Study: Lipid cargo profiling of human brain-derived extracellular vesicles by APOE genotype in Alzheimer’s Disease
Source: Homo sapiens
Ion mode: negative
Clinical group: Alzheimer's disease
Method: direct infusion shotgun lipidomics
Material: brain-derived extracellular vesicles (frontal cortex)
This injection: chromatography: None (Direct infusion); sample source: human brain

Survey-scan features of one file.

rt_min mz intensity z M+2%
2.26 740.539 4.1e4 - -
2.26 850.667 3.7e4 - -
2.26 798.565 3.4e4 - -
2.26 769.505 2.1e4 - -
2.27 625.956 3.7e4 - -
2.27 701.948 3.2e4 - -
2.27 643.449 2.5e4 - -
2.27 749.997 2.3e4 - -
2.27 820.952 2.1e4 - -
2.30 958.924 3.0e4 - -
2.30 902.607 2.9e4 - -
2.31 699.480 2.8e4 - -
2.31 741.944 2.6e4 - -
2.33 850.645 4.0e4 - -
2.33 763.527 3.4e4 - -
2.34 654.561 7.7e4 - -
2.34 836.397 6.3e4 - -
2.34 710.624 5.6e4 - -
2.34 798.532 4.5e4 - -
2.34 790.941 4.3e4 - -
2.34 838.394 4.1e4 - -
2.34 668.577 3.5e4 - -
2.34 916.523 3.2e4 - -
2.35 818.550 5.6e4 - -
2.35 729.565 4.3e4 - -
2.35 780.570 4.2e4 - -
2.35 797.519 4.1e4 - -
2.35 643.556 3.5e4 - -
2.35 917.543 7.3e4 1 -
2.35 575.958 4.6e4 - -
2.35 812.511 4.1e4 - -
2.35 756.521 3.8e4 - -
2.35 620.548 3.8e4 - -
2.35 664.349 3.5e4 - -
2.35 730.956 3.3e4 - -
2.36 798.554 7.8e4 - -
2.36 725.940 7.8e4 - -
2.36 767.940 7.6e4 - -
2.36 866.522 6.9e4 1 -
2.36 868.954 6.9e4 - -
2.36 968.947 6.6e4 - -
2.36 960.939 6.2e4 - -
2.36 859.533 6.2e4 - -
2.36 810.565 6.1e4 - -
2.36 881.521 6.1e4 - -
2.36 701.534 5.8e4 - -
2.36 811.572 5.7e4 - -
2.36 660.451 5.7e4 - -
2.36 698.288 5.7e4 - -
2.36 681.505 5.6e4 - -
2.36 608.322 5.4e4 - -
2.36 742.335 5.2e4 - -
2.36 651.951 5.0e4 - -
2.36 804.957 4.1e4 - -
2.36 650.369 4.1e4 - -
2.36 822.635 4.0e4 - -
2.36 558.956 3.9e4 3 -
2.36 733.260 3.6e4 - -
2.36 794.952 3.4e4 - -
2.37 862.556 7.8e4 - -
2.37 723.499 7.7e4 - -
2.37 850.526 7.7e4 - -
2.37 551.957 7.4e4 - -
2.37 675.943 7.2e4 - -
2.37 768.517 7.2e4 - -
2.37 808.513 7.0e4 - -
2.37 942.929 7.0e4 - -
2.37 739.443 6.9e4 - -
2.37 778.541 6.8e4 - -
2.37 759.520 6.8e4 - -
2.37 744.521 6.7e4 - -
2.37 949.532 6.4e4 - -
2.37 772.552 6.3e4 - -
2.37 782.536 6.3e4 1 -
2.37 631.490 6.1e4 - -
2.37 580.965 6.1e4 - -
2.37 826.562 6.0e4 - -
2.37 770.955 5.7e4 - -
2.37 812.583 5.7e4 - -
2.37 900.626 5.7e4 - -
2.37 556.318 5.7e4 - -
2.37 817.937 5.6e4 - -
2.37 575.483 5.4e4 - -
2.37 893.540 5.4e4 - -
2.37 674.952 5.4e4 - -
2.37 740.013 5.3e4 - -
2.37 699.983 5.3e4 - -
2.37 744.485 5.1e4 - -
2.37 819.520 5.1e4 - -
2.37 850.933 5.1e4 - -
2.37 760.553 5.0e4 - -
2.37 658.952 5.0e4 - -
2.37 608.953 4.8e4 - -
2.37 826.491 4.8e4 - -
2.37 825.309 4.6e4 - -
2.37 634.338 4.6e4 - -
2.37 592.364 4.6e4 - -
2.37 769.506 4.5e4 - -
2.37 846.662 4.4e4 - -
2.37 625.946 4.4e4 - -
